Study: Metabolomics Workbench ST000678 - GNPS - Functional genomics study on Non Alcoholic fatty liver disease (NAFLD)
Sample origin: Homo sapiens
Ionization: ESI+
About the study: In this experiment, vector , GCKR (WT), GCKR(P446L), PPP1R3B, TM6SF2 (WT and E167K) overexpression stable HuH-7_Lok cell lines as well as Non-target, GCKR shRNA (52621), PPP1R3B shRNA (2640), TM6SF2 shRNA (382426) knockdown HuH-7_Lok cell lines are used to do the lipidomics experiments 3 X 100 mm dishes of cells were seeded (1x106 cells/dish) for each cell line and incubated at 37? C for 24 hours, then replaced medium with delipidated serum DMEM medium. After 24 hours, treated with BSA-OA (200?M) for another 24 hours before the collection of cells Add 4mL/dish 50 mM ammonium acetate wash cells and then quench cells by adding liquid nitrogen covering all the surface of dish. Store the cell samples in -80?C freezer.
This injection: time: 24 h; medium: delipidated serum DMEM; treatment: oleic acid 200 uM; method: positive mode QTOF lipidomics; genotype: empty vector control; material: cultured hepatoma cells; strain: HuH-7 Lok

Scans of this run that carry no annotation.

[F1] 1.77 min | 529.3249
strong (>30%): 122.0704 408.2903
medium (5-30%): 59.0630 126.0373
weak (<5%): 81.0468 400.1774 470.2896 473.1306 488.1989 488.2224 494.3768 512.3717 527.6702

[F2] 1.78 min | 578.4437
strong (>30%): 282.2758 518.2521 578.4428
medium (5-30%): 300.2886 437.3219 457.1978 457.2234 533.2945 569.9218
weak (<5%): 119.0858 133.0644 301.1327 309.1300 413.1920

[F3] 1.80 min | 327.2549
strong (>30%): 98.9830 152.0622 153.0712 174.9885 207.1108 215.0238 217.1913 226.1367 233.0344 285.1863 296.3000 309.2428 309.2896 310.1791

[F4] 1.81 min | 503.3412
strong (>30%): 503.3349
medium (5-30%): 122.0714 382.2762 460.2554 486.3583
weak (<5%): 126.0365 340.2862 359.1997 406.3625 415.2018 423.3842 441.2428 442.2349 444.2641

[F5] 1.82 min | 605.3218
strong (>30%): 605.3256
medium (5-30%): 59.0630 545.2477 545.3671 588.3798
weak (<5%): 88.1143 184.0676 300.9177 301.1541 302.2990 327.1632 484.2148 545.3276 603.5521

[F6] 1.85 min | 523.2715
strong (>30%): 523.2681
medium (5-30%): 59.0623 104.1070 184.0735 185.0791 505.3375
weak (<5%): 105.1097 125.0001 166.0629 339.2864 340.3011 394.3468 465.4218 505.3581

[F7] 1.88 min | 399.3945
strong (>30%): 336.3256
medium (5-30%): 301.2896 310.2809 319.2989 381.3143
weak (<5%): 59.0625 95.0862 123.1229 135.1181 175.0161 254.2530 299.1604 317.1067 317.1252

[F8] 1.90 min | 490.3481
strong (>30%): 490.3476
medium (5-30%): 59.0623
weak (<5%): 194.9996 213.1073 217.1128 223.1246 265.1083 297.1280 297.1433 349.2373 430.2702 455.3323 455.3704 472.3450

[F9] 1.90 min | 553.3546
strong (>30%): 553.3550
medium (5-30%): 122.0712 432.2911
weak (<5%): 88.1109 89.1170 126.0354 185.0726 449.2285 473.3532 495.2417

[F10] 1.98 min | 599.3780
strong (>30%): 219.1730 470.2278 526.2930 599.3798
medium (5-30%): 163.1097 203.1461 217.1629 346.1720 364.1857 512.3757 531.2676 581.4934 582.4548
weak (<5%): 308.1277

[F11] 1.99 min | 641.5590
strong (>30%): 641.5567
medium (5-30%): 59.0631 565.4907 583.5014
weak (<5%): 111.0913 210.1820 219.1730 272.2463 352.3146 510.3405 510.3730 623.5433 624.3964 639.5275

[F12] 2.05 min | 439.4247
strong (>30%): 88.1131 239.1482 240.1519 422.3534
medium (5-30%): 89.0607 133.0860 134.0894 177.1100 319.1942 352.3206
weak (<5%): 90.0648 178.1147 195.1224 376.3186

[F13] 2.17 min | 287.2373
strong (>30%): 269.2179 287.2352
medium (5-30%): 95.0879 117.0753 128.9525 133.0956 143.0874 159.1154 217.1575 227.1845 245.1543 269.2480 269.2841
weak (<5%): 259.2408

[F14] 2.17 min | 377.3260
strong (>30%): 195.1222 256.9653 295.1927
medium (5-30%): 89.0581 89.0638 133.0858 147.0258 177.1097 217.0538 261.0484 313.1968 321.0242 336.2162 359.3147

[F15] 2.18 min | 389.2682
strong (>30%): 149.0230 389.2649
medium (5-30%): 69.0719 167.0320 279.1628 344.3146 371.2963 371.3142 372.3257
weak (<5%): 130.0633 177.1167 274.1816 329.2434 372.2185

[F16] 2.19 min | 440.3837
strong (>30%): 423.3555 440.3795
medium (5-30%): 89.0611 133.0842 239.1552 240.1552 241.1517 279.2175 339.2344 339.2722 377.3196 380.2535 405.3349 422.3451

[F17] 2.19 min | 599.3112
strong (>30%): 531.2741 581.5016 582.2459 599.3057
medium (5-30%): 119.0851 219.1823 320.2991 338.3300 397.1938 470.2325 526.2975 539.1880 539.3257 581.5411

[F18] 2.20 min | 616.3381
strong (>30%): 616.3395
medium (5-30%): 86.0728 556.2818 575.4359 598.3120 599.3257
weak (<5%): 177.1129 219.1651 543.2991 556.3071 556.3250 557.3525 567.3533 575.4149

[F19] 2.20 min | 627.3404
strong (>30%): 97.0766 627.3452
medium (5-30%): 219.1738 220.1783 301.1407 610.3549
weak (<5%): 220.1669 554.2397 592.4677 609.4977 609.5291 610.2576 610.2844 610.4406

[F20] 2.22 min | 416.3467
strong (>30%): 296.1967
medium (5-30%): 59.0619 119.0850 120.0878 295.1962 313.2783 343.1358 355.2063 356.2211 381.3371 398.3234 399.2756 399.3560
weak (<5%): 381.3143

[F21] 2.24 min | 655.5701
strong (>30%): 655.5705
medium (5-30%): 301.1375 301.2105 579.5073
weak (<5%): 59.0637 219.1736 226.1765 336.3380 377.2656 535.4542 595.4937 595.5171 597.5046 597.5303

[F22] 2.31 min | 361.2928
strong (>30%): 301.2095 361.2886
medium (5-30%): 279.2132 301.1407
weak (<5%): 70.0645 99.0631 163.0738 164.0752 240.9972 252.2449 254.1520 269.3003 293.1536 344.2858

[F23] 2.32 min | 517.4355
strong (>30%): 517.4346
medium (5-30%): 59.0627 377.2624 397.2039 405.1191 457.2049 457.3347 461.1837
weak (<5%): 122.0680 237.1542 238.1561 296.1335 457.2471 461.2093

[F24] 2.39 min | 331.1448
strong (>30%): 220.1230 235.1474 331.1455
medium (5-30%): 91.0561 149.0225 205.0986 223.1426 225.0693 236.1197 237.1665 251.1423 282.2499 314.1473 314.2787

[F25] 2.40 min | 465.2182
strong (>30%): 235.1483 331.1448 345.2073 347.3093
medium (5-30%): 59.0621 220.1248 223.1432 225.0645 237.1655 281.1164 346.2083 403.2133 405.2309 465.2167

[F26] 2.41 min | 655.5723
strong (>30%): 655.5740
medium (5-30%): 301.1383 351.2278 579.5139 597.5117 599.2647 638.3076
weak (<5%): 59.0627 300.2910 376.3076 377.2686 377.3161 582.2550 597.5423

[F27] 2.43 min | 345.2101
strong (>30%): 328.0826 345.2123
medium (5-30%): 119.0884 285.1704 327.3059 328.0072 328.2785 328.3000
weak (<5%): 59.0639 229.1071 244.1644 262.9833 304.1396 327.2562

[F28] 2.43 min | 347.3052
strong (>30%): 347.3027
medium (5-30%): 178.1568 330.2758
weak (<5%): 59.0617 94.0678 119.0832 120.0838 164.1500 246.1942 254.0052 263.1983 302.2906 305.2438 306.2326

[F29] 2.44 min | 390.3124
strong (>30%): 336.3269 390.3081
medium (5-30%): 149.0228 301.2899 319.2969 337.3084 354.3335 372.3119 373.3210
weak (<5%): 95.0878 129.0544 279.1572 372.2957 373.2590

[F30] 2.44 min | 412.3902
strong (>30%): 59.0625 376.3192 412.3881
weak (<5%): 311.3047 316.3177 327.2300 352.3155 353.2577 395.2998

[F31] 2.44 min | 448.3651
strong (>30%): 448.3676
medium (5-30%): 59.0620 306.2284 388.2352 413.2822
weak (<5%): 133.0660 169.0947 302.1344 306.2416 322.1974 347.2024 403.2826 410.4454 431.3296

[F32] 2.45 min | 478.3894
strong (>30%): 88.1130 478.3840
medium (5-30%): 418.1675 418.1989 437.3022 443.3447
weak (<5%): 59.0668 88.0782 419.1740 437.1930 437.2744 437.3302 460.3225 461.3577

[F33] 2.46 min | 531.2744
strong (>30%): 531.2695
medium (5-30%): 119.0850 133.0648 397.1986
weak (<5%): 122.0716 235.1454 237.1595 263.1261 307.1148 410.2884 410.3086 411.1718 411.1918 496.3748

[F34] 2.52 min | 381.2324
strong (>30%): 321.2103
medium (5-30%): 381.2338
weak (<5%): 363.3143

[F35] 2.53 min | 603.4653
strong (>30%): 321.2113 603.4685
weak (<5%): 250.1828 339.2146 376.3290

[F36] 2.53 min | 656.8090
strong (>30%): 583.2485 637.3063 639.3116
medium (5-30%): 525.1777 527.1852 581.2410 582.2426 640.3126 654.3275 656.8105
weak (<5%): 337.0270 526.1813 584.2536 638.3065

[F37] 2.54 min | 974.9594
strong (>30%): 637.3053 659.2865 974.9594
medium (5-30%): 581.2432 638.3085 639.3116 654.3323 660.2873
weak (<5%): 525.1837 582.2430 640.3137 655.3359 966.4438

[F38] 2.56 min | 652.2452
strong (>30%): 635.2899
medium (5-30%): 184.0723 295.2029 296.1921 321.2162 579.2237 637.2970 637.3211 644.3187
weak (<5%): 322.2160 337.1570 549.2303 581.2461 645.3371

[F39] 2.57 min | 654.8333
strong (>30%): 581.2432 637.3058 638.3116
medium (5-30%): 337.0248 393.0877 525.1823 582.2479
weak (<5%): 469.1178 526.1843 654.8323

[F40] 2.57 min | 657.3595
strong (>30%): 640.3166
medium (5-30%): 528.1915 581.2413 582.2434 583.2501 584.2537 637.3034 638.3091 639.3076
weak (<5%): 527.1851 654.3350

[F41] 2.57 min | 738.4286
strong (>30%): 738.4182
medium (5-30%): 102.1288 581.2463 637.3034
weak (<5%): 102.0920 525.1818 659.2910

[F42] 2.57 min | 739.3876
strong (>30%): 102.1288 638.3098
medium (5-30%): 102.0926 103.0867 103.1327 526.1840 581.2425 582.2441 637.3055
weak (<5%): 394.0975 659.3009 737.0478

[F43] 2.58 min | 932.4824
strong (>30%): 637.3066 654.3340
medium (5-30%): 581.2433 932.4883

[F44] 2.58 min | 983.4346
strong (>30%): 637.3042 638.3100 675.2626 676.2642
medium (5-30%): 581.2469 582.2468 654.3383 655.3392
weak (<5%): 347.2430 525.1785 655.3675 660.2990

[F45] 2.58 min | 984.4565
strong (>30%): 637.3056 654.3317
medium (5-30%): 581.2354 638.3094 639.3063 675.2593 676.2605 677.2479 677.2789 984.4418 984.4707
weak (<5%): 348.2817 639.3362 659.2740

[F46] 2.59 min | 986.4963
strong (>30%): 637.3047 682.3609
medium (5-30%): 581.2405 638.3038 654.3319 659.2866 660.2996 675.2625 676.2596 986.4918
weak (<5%): 639.3002 656.3292 677.2723 683.3744

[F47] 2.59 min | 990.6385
strong (>30%): 354.3376 655.3143 990.6359
medium (5-30%): 336.3274 337.3106 369.1824 659.2906 660.2895
weak (<5%): 212.2018 319.3006 543.1890 599.2569 637.3079 972.6206

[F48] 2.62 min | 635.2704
strong (>30%): 494.3937
medium (5-30%): 250.1782 266.1820 447.3593 532.2986 553.2411 553.2711 579.2172 581.2274 617.3887 617.4106 617.4357 618.4094 618.4423

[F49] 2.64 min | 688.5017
strong (>30%): 688.5027
medium (5-30%): 184.0757 227.1305 397.2211 415.2334 483.3671 547.4001 653.4678 671.3358 671.4828
weak (<5%): 503.3091 658.2760 671.3663 671.4607

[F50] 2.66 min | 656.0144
strong (>30%): 583.2495 638.3086 639.3112
medium (5-30%): 526.1825 527.1867 581.2412 582.2466 637.3039
weak (<5%): 525.1807 640.3096

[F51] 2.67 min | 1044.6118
strong (>30%): 637.3054 654.3300
medium (5-30%): 391.2827 581.2411 1044.6091

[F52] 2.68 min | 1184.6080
strong (>30%): 531.2744 1184.6001
medium (5-30%): 397.2002 548.3002 637.3035 654.3322
weak (<5%): 119.0859 411.1783

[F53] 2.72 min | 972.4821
strong (>30%): 637.3048
medium (5-30%): 581.2437 638.3093 654.3318 972.4803
weak (<5%): 655.3332

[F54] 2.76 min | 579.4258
strong (>30%): 301.1400
medium (5-30%): 570.9135 579.4259

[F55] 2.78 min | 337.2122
strong (>30%): 59.0631 337.2147
medium (5-30%): 279.0921
weak (<5%): 254.1553

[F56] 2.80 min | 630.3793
strong (>30%): 531.2776 630.3785
medium (5-30%): 100.1131 119.0878 397.2016 411.1834 531.3042
weak (<5%): 133.0664 235.1436 263.1283 307.1289 557.2882 568.2233 595.4350

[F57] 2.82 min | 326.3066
strong (>30%): 326.3083
medium (5-30%): 155.0307 285.1687 308.2980 309.2228 309.2708
weak (<5%): 88.1147 109.1040 174.9884 175.1369 285.1508 291.2662 291.2800 309.1752

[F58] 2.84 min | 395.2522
strong (>30%): 321.2129 395.2561
weak (<5%): 59.0642 117.1037 150.0245 152.0307 269.1580 289.2481 309.2342

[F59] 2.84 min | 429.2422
strong (>30%): 429.2411
weak (<5%): 59.0621 59.0740 298.2917 309.2094 347.2244 369.2496 383.3354 412.3883

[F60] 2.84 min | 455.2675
strong (>30%): 321.2107 414.2695 455.2678
medium (5-30%): 240.2343 395.2482
weak (<5%): 377.2403 413.2615

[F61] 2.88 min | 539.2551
strong (>30%): 539.2519
medium (5-30%): 159.0800 175.0176 231.0790 483.1984
weak (<5%): 107.0504 117.0667 131.0850 144.0567 253.1275 287.1482 477.2558 479.2532 479.2762

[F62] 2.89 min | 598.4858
strong (>30%): 598.4854
medium (5-30%): 59.0628 581.4636
weak (<5%): 89.0614 133.0858 177.1120 327.2020 371.2229 493.4053 494.2423 538.2045 539.2247 539.2543 596.4033

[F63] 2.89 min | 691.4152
strong (>30%): 413.2647 691.4211
medium (5-30%): 301.1405

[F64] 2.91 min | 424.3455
strong (>30%): 237.1469 266.1552 315.2687 407.3122 407.3455
medium (5-30%): 96.9934 133.1017 222.1233 227.1780 239.1490 265.1910 389.3291 407.2780 422.2618

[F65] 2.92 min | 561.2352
strong (>30%): 561.2400
weak (<5%): 379.2882 501.2186 544.3969 559.4675

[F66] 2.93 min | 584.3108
strong (>30%): 539.2564 584.3115
medium (5-30%): 159.0821 175.0139 231.0725 483.2060 567.4570
weak (<5%): 122.0715 175.0255 220.1754 253.1200 301.1285

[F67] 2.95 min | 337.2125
strong (>30%): 59.0625 337.2137
weak (<5%): 279.0893 279.1035 319.2348 320.2923

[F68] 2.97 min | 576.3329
strong (>30%): 531.2707 576.3325
medium (5-30%): 119.0846 263.1281 397.1963 411.1792
weak (<5%): 133.0648 149.0261 307.1229

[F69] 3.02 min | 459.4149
strong (>30%): 74.0978 459.4179
medium (5-30%): 301.1405
weak (<5%): 59.0634 69.0448 88.1074 89.1225 121.0980 292.2186 353.3214 398.3110 441.3738 442.3267

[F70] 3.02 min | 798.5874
strong (>30%): 408.3087 798.5798
medium (5-30%): 221.1746 250.1762 266.1731 362.2980 391.2832 406.2888 413.2678
weak (<5%): 149.0238 220.1641 249.1659 279.1573 362.3134

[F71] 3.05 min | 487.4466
strong (>30%): 102.1287 487.4445
medium (5-30%): 101.1072
weak (<5%): 59.0616 97.0754 244.1906 268.1457 329.2381 405.2906

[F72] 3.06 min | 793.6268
strong (>30%): 408.3100
medium (5-30%): 221.1727 250.1765 266.1753 362.3037 406.2939 775.6580 776.4506 776.5717
weak (<5%): 222.1823 244.2018 249.1672 391.2810 598.3393

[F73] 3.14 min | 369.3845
strong (>30%): 324.3257 369.3829

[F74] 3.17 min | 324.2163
strong (>30%): 149.0219 205.0849 279.1611
medium (5-30%): 146.1026 223.1151 239.1644 242.2519 266.1607 282.1284 282.1722 289.1809
weak (<5%): 95.0871 131.0702 139.0110

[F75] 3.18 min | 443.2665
strong (>30%): 309.2079 323.2264 443.2714
medium (5-30%): 383.2461
weak (<5%): 324.2333 426.3530

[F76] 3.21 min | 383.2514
strong (>30%): 323.2249 383.2532
medium (5-30%): 291.2692 301.1391
weak (<5%): 273.2571 341.2398

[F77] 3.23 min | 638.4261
strong (>30%): 638.4238
medium (5-30%): 59.0622 582.2488 621.3114
weak (<5%): 253.1168 337.0221 394.0946 525.1866 526.1787 526.2027 578.2100 581.2396 621.2919 621.3474

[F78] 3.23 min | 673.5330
strong (>30%): 329.2419 673.5369
medium (5-30%): 367.2820 613.5050
weak (<5%): 315.2293 389.2626

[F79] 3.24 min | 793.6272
strong (>30%): 221.1744 250.1782 408.3091 793.6295
medium (5-30%): 266.1729 362.3037
weak (<5%): 206.1507 220.1668 222.1824 249.1698 294.1674

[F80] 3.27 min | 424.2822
strong (>30%): 237.1478 323.2256 424.2810
medium (5-30%): 266.1522 383.2441
weak (<5%): 222.1226 265.1487 282.1447 310.1353 364.2480 383.2799 389.3085

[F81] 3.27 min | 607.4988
strong (>30%): 301.1402 323.2249 329.2417 607.4963
medium (5-30%): 226.1851 227.1617 272.1826 336.3273 589.5229
weak (<5%): 227.2022 329.3214 547.2141 555.4632 589.4274

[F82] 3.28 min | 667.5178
strong (>30%): 323.2263 607.4919 667.5179
medium (5-30%): 282.1315 301.1416 309.2086 324.3138 383.2515 607.4130 607.5441 649.5799 650.3572
weak (<5%): 279.1559 323.2617

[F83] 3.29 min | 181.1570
strong (>30%): 98.9755 181.1600
medium (5-30%): 140.0016 163.1535
weak (<5%): 54.9889 67.0531 71.9544 95.0856 97.1039 105.0323 121.0322 121.0973 139.0892

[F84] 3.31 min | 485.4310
strong (>30%): 324.2370 425.3190 485.4303
medium (5-30%): 100.1136 173.1273 274.2714 323.2109 323.2290 324.2077 384.2421 384.2643
weak (<5%): 71.0598 383.2376 468.3602

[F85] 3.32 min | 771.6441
strong (>30%): 771.6439
medium (5-30%): 163.1501 175.1463 191.1457 193.1609 228.1920 244.1911 386.3385 409.2971 711.3413 711.4934
weak (<5%): 227.1676 227.1819 413.2655

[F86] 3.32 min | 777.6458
strong (>30%): 391.2884 392.2915 777.6359
medium (5-30%): 123.0913 149.0227 167.0303 279.1588 280.1614 387.2073 392.3383 714.4748 759.5047 759.5552 760.4132

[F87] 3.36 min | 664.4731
strong (>30%): 149.0213 279.1623 549.4991 664.4809
medium (5-30%): 184.0684 205.0791 205.0874 244.1862 274.2776 279.0881 302.1492 385.3006 386.2010 581.3049

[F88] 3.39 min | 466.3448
strong (>30%): 59.0620 408.2950 466.3453
medium (5-30%): 406.2314 425.3362
weak (<5%): 88.1152 177.1563 203.1784 405.9852 406.3322 431.3793 449.1376 449.3627 449.3926

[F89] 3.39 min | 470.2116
strong (>30%): 335.1815 470.2137
medium (5-30%): 268.2653 350.2474 410.2741
weak (<5%): 180.9352 197.9624 198.0459 240.2311 241.2292 337.1915 349.2462 409.2689 453.2176

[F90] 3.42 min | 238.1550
strong (>30%): 221.1487 238.1531
medium (5-30%): 84.0797 84.0892 113.0374 137.0335 155.0807 196.1075 196.1427
weak (<5%): 84.0980 154.0585 178.1274 196.1546 196.9157

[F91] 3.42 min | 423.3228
strong (>30%): 423.3195
medium (5-30%): 364.2125 370.3129 388.3293 406.3337
weak (<5%): 163.1103 239.1532 323.2212 352.2955 382.2540 392.2932 405.2492 405.3389 405.3531
